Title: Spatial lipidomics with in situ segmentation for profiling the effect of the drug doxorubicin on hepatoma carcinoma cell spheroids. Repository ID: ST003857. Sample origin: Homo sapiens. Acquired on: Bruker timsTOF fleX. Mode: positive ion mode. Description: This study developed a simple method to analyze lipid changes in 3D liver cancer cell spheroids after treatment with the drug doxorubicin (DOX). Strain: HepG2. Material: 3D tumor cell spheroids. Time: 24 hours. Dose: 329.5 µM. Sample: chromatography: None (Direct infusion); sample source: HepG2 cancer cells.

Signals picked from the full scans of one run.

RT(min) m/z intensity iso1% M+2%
16.26 457.014 4.6e3 - -
16.27 760.575 1.6e4 45 -
16.27 706.529 4.6e3 34 -
16.27 808.573 5.1e3 52 -
16.28 786.591 1.2e4 47 -
16.28 457.014 7.3e3 - -
16.29 457.014 1.2e4 - -
16.33 361.968 6.4e3 35 9
16.33 527.152 5.4e3 20 6
16.33 247.085 4.9e3 15 -
16.33 433.233 4.7e3 27 -
16.33 535.090 4.8e3 20 -
16.37 782.558 8.2e3 46 -
16.38 273.036 2.1e4 15 2
16.38 760.576 1.8e4 48 12
16.38 732.545 1.3e4 45 19
16.38 787.595 5.8e3 60 21
16.38 706.529 5.6e3 41 13
16.38 361.968 5.1e3 37 -
16.38 395.111 5.6e3 - -
16.39 808.573 7.5e3 51 -
16.39 786.591 1.2e4 - -
16.39 758.560 8.3e3 49 -
16.39 457.014 5.3e3 - -
16.39 273.036 1.4e4 16 -
16.39 361.968 4.5e3 40 -
16.39 754.527 4.9e3 - -
16.41 395.111 5.6e3 17 -
16.43 273.036 1.4e4 18 -
16.43 527.152 4.7e3 27 -
16.43 361.967 4.6e3 - -
16.44 535.091 4.7e3 32 -
16.44 395.111 6.3e3 14 -
16.48 361.967 6.4e3 29 6
16.48 357.973 5.0e3 31 12
16.49 457.014 4.8e3 - -
16.49 760.575 1.8e4 43 12
16.49 732.545 1.2e4 45 21
16.49 758.560 9.0e3 40 -
16.49 782.557 8.7e3 51 -
16.49 808.573 6.8e3 50 -
16.49 754.527 4.8e3 47 -
16.49 706.529 4.8e3 41 -
16.49 184.070 2.5e4 6 2
16.49 786.591 1.3e4 53 28
16.50 273.036 1.4e4 - -
16.50 395.111 6.3e3 13 -
16.50 457.014 4.4e3 - -
16.52 395.111 6.1e3 - -
16.54 273.036 1.8e4 17 -
16.54 361.967 5.6e3 34 9
16.55 366.104 2.3e4 24 3
16.57 782.558 7.2e3 41 -
16.59 273.036 1.5e4 16 -
16.59 457.014 1.1e4 - -
16.60 184.070 1.7e4 7 -
16.60 808.573 4.8e3 48 -
16.60 760.575 1.3e4 47 12
16.60 732.545 8.2e3 - -
16.60 786.591 1.0e4 50 27
16.60 758.560 5.8e3 46 -
16.61 273.036 1.5e4 15 -
16.61 457.014 8.5e3 - -
16.61 395.111 5.9e3 14 -
16.63 395.111 7.9e3 14 4
16.63 527.152 5.2e3 16 -
16.64 273.036 2.2e4 16 -
16.64 361.967 4.4e3 - -
16.65 395.111 5.5e3 - -
16.65 527.152 5.0e3 20 7
16.67 732.545 7.8e3 - -
16.67 786.591 5.9e3 - -
16.67 758.560 4.5e3 49 -
16.70 782.557 8.6e3 40 -
16.70 808.573 6.5e3 48 -
16.70 184.070 2.0e4 8 -
16.70 760.575 1.6e4 45 14
16.70 786.591 1.3e4 50 -
16.70 754.527 4.5e3 44 -
16.71 732.545 1.2e4 46 -
16.71 273.036 1.1e4 19 -
16.71 758.560 8.5e3 46 -
16.71 361.968 4.7e3 32 -
16.73 395.111 7.6e3 17 -
16.74 273.036 1.7e4 16 -
16.74 361.968 7.6e3 29 7
16.74 433.234 4.6e3 28 -
16.75 527.152 6.2e3 22 7
16.78 365.125 4.4e3 - -
16.78 395.111 6.6e3 18 -
16.79 782.558 8.5e3 42 -
16.79 808.573 6.3e3 - -
16.79 395.111 5.5e3 - -
16.80 786.591 9.0e3 - -
16.80 758.560 5.9e3 - -
16.80 787.595 4.4e3 60 -
16.81 184.070 2.0e4 - -
16.81 273.036 1.9e4 19 -
16.81 760.576 1.2e4 52 -
16.81 732.545 8.9e3 45 -
16.83 395.111 6.0e3 - -
16.84 273.036 1.5e4 17 2
16.84 361.968 4.4e3 35 9
16.84 527.152 5.2e3 21 7
16.87 273.036 1.9e4 15 -
16.88 395.111 8.5e3 13 4
16.88 783.561 4.4e3 - -
16.89 760.576 1.9e4 44 12
16.89 706.529 4.7e3 40 -
16.89 782.558 8.9e3 - -
16.89 808.573 6.2e3 51 -
16.90 754.526 4.7e3 46 -
16.90 786.591 1.4e4 49 22
16.90 273.036 1.3e4 - -
16.90 732.545 1.2e4 48 -
16.90 758.560 8.6e3 53 -
16.92 732.545 4.9e3 - -
16.92 786.591 5.3e3 44 -
16.93 457.014 4.4e3 - -
16.94 395.111 9.2e3 15 3
16.94 527.152 7.8e3 19 6
16.94 261.084 4.9e3 10 5
16.94 501.115 4.4e3 21 6
16.96 273.036 1.5e4 17 -
16.99 760.575 1.5e4 52 14
16.99 184.070 2.1e4 6 -
16.99 273.036 1.9e4 13 -
16.99 732.545 1.1e4 44 26
16.99 758.560 7.6e3 49 -
16.99 782.557 7.1e3 47 -
16.99 808.573 5.0e3 44 -
16.99 786.591 1.0e4 50 -
17.01 184.070 1.1e4 - -
17.01 760.575 8.6e3 48 11
17.01 732.545 6.8e3 48 25
17.01 786.591 6.5e3 50 25
17.01 758.560 4.7e3 38 -
17.01 273.036 1.2e4 18 -
17.03 527.152 8.5e3 19 -
17.03 395.111 8.5e3 14 4
17.03 203.050 5.3e3 8 -
17.03 273.035 1.3e4 - -
17.03 501.115 5.3e3 27 -
17.06 184.070 2.3e4 7 2
17.06 760.575 1.3e4 43 13
17.06 732.545 9.7e3 44 28
17.06 786.591 7.2e3 48 27
17.06 758.560 5.5e3 51 -
17.06 782.557 7.4e3 43 -
17.08 184.070 1.8e4 6 -
17.08 273.036 1.4e4 17 -
17.08 786.591 9.0e3 51 -
17.08 758.560 5.9e3 45 -
17.09 395.111 4.4e3 - -
17.10 273.036 7.2e3 18 -
17.10 760.576 6.5e3 48 -
17.12 527.152 7.5e3 21 8
17.12 395.111 8.9e3 16 4
17.12 203.049 5.4e3 - -
17.14 732.545 6.9e3 - -
17.14 273.036 1.1e4 17 -
17.15 760.575 9.9e3 - -
17.15 366.104 2.3e4 22 -
17.15 395.111 4.9e3 - -
17.17 184.070 1.3e4 7 -
17.17 760.575 1.1e4 43 13
17.17 732.545 7.8e3 49 -
17.17 782.557 5.8e3 - -
17.17 786.591 7.4e3 46 22
17.17 273.036 6.0e3 23 -
17.17 758.560 5.1e3 43 -
17.17 395.111 4.6e3 - -
17.17 808.573 4.5e3 49 -
17.20 395.111 9.1e3 15 4
17.20 261.084 5.4e3 - -
17.20 381.075 4.6e3 14 -
17.20 527.152 1.0e4 18 4
17.20 203.050 7.2e3 6 -
17.20 501.115 6.7e3 25 6
17.23 361.967 5.8e3 37 8
17.23 273.036 2.2e4 19 -
17.23 760.575 1.3e4 48 12
17.23 732.545 1.0e4 45 22
17.23 786.591 7.5e3 50 -
17.23 758.560 5.6e3 49 -
17.23 782.558 6.4e3 - -
17.28 395.111 1.0e4 14 -
17.28 527.152 8.6e3 19 8
17.28 203.050 5.8e3 7 -
17.28 501.115 5.4e3 24 10
17.28 261.084 4.4e3 11 7
17.28 381.075 4.4e3 16 -
17.31 361.967 4.5e3 36 -
17.31 273.036 1.7e4 17 -
17.33 184.070 1.6e4 7 -
17.33 760.575 1.0e4 42 13
17.33 782.558 6.2e3 49 27
17.33 786.591 5.4e3 - -
17.33 758.560 4.3e3 - -
17.35 457.014 9.2e3 - -
17.36 527.152 5.0e3 - -
17.36 395.111 5.5e3 17 -
17.37 761.579 4.9e3 - -
17.37 361.967 5.2e3 - -
17.38 184.070 2.2e4 7 2
17.38 273.036 1.6e4 - -
17.39 760.575 1.1e4 - -
17.39 732.545 8.4e3 47 -
17.39 786.591 6.3e3 49 -
17.39 758.560 4.9e3 - -
17.39 782.558 5.4e3 48 -
17.39 395.111 6.6e3 - -
17.39 365.125 4.6e3 - -
17.42 527.152 4.8e3 21 7
17.42 273.036 1.5e4 19 2
17.43 732.545 6.9e3 - -
17.46 395.111 6.3e3 13 -
17.52 273.036 1.5e4 - -
17.52 361.967 5.2e3 37 -
17.56 365.125 4.6e3 - -
17.57 184.070 1.9e4 6 -
17.57 760.575 1.2e4 43 -
17.57 786.591 5.9e3 53 -
